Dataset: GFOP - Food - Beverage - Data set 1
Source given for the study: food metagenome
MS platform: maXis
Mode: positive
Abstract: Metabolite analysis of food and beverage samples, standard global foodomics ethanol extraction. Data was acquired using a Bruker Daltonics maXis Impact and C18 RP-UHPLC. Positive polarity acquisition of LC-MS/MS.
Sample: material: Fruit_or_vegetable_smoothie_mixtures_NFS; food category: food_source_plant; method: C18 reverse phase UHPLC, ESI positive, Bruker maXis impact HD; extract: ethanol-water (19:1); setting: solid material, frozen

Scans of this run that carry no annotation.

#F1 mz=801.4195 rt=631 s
633.5066  1.00
634.5117  0.49
635.5153  0.11
184.0725  0.08
659.5192  0.06
545.4490  0.05
383.3156  0.05
146.9839  0.05
523.4740  0.05
636.5118  0.04
355.2855  0.04
638.6472  0.04
147.0515  0.04
660.5259  0.04
620.6366  0.03
377.2695  0.03
524.4782  0.03
633.4078  0.03
195.0880  0.03
546.4608  0.03
599.5062  0.02

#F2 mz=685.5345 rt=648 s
685.5377  1.00
403.2789  0.14
409.3346  0.08
575.5084  0.08
381.2947  0.06
547.4706  0.05

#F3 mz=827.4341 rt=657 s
659.5223  1.00
660.5240  0.38
685.5409  0.14
661.5274  0.12
355.2828  0.08
377.2729  0.06
686.5420  0.06
431.3209  0.04
162.9039  0.03
571.4664  0.03

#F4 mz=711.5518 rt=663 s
711.5520  1.00
407.3156  0.11
431.3109  0.10
409.3303  0.10
623.4974  0.08
429.2981  0.07
709.5997  0.07
708.6119  0.06
601.5280  0.06
408.3251  0.06
624.5057  0.04
602.5137  0.03

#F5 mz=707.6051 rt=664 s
707.6067  1.00
705.5766  0.09
409.3333  0.07
407.3159  0.06
601.5244  0.04
411.3550  0.03
410.3484  0.02

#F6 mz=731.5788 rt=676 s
731.5791  1.00
577.5162  0.15
599.5038  0.15
575.5019  0.11
155.0688  0.10
449.3250  0.09
729.5627  0.07
729.5981  0.07
578.5266  0.07
184.0712  0.06
600.5012  0.05
576.5128  0.05

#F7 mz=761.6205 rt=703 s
761.6234  1.00
759.6115  0.43
184.0744  0.07
673.5389  0.07
505.3895  0.05
759.5460  0.04
601.5059  0.04
465.3910  0.04

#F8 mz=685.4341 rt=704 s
685.4352  1.00
685.5445  0.03

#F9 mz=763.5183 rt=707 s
101.0714  1.00
761.6246  0.36
760.6114  0.13
102.0763  0.07
699.5543  0.05
323.2532  0.04
321.2383  0.03
98.0778  0.03
59.0642  0.03
101.0485  0.02

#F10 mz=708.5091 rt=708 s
551.3298  1.00
663.4527  0.89
495.2668  0.86
607.3921  0.84
608.3952  0.40
664.4583  0.40
552.3312  0.37
496.2700  0.25
665.4579  0.12
609.3986  0.11
439.2068  0.11
687.4768  0.05

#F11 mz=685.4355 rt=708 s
685.4354  1.00

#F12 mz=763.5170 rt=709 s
101.0723  1.00
761.6249  0.31
102.0757  0.08
760.6071  0.07
184.0713  0.05

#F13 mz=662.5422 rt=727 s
662.5412  1.00
383.3149  0.17
405.3029  0.16
467.4119  0.13
439.3701  0.09
411.3518  0.07
155.1410  0.06
461.3612  0.06
433.3252  0.06

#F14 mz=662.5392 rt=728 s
662.5425  1.00
383.3170  0.20
467.4056  0.18
411.3472  0.15
439.3755  0.13
461.3630  0.10
433.3291  0.10
489.3885  0.09
405.2917  0.07
384.3213  0.07
495.4403  0.07
155.1451  0.06
462.3683  0.06
127.1126  0.06
517.4254  0.06
355.2811  0.05
440.3785  0.05
412.3514  0.05
239.2377  0.04
468.4194  0.04
495.2552  0.04
311.3024  0.04
523.4743  0.04

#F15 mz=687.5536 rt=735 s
687.5518  1.00
685.4346  0.55
383.3107  0.10
405.2921  0.06
523.4767  0.05
549.4970  0.05
437.3660  0.04
409.3247  0.04
439.3781  0.04
411.3460  0.04

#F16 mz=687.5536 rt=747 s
687.5505  1.00
685.4344  0.33
409.3273  0.13
383.3168  0.10
577.5278  0.08
431.3134  0.07
551.4976  0.06
239.2374  0.05
411.3459  0.04

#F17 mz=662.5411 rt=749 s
662.5417  1.00
383.3156  0.39
551.5018  0.31
384.3187  0.19
405.2979  0.17
573.4848  0.13
239.2360  0.12
552.5049  0.10
574.4891  0.09
406.3015  0.08
355.2866  0.05
385.3196  0.05
553.5129  0.04
123.1179  0.03
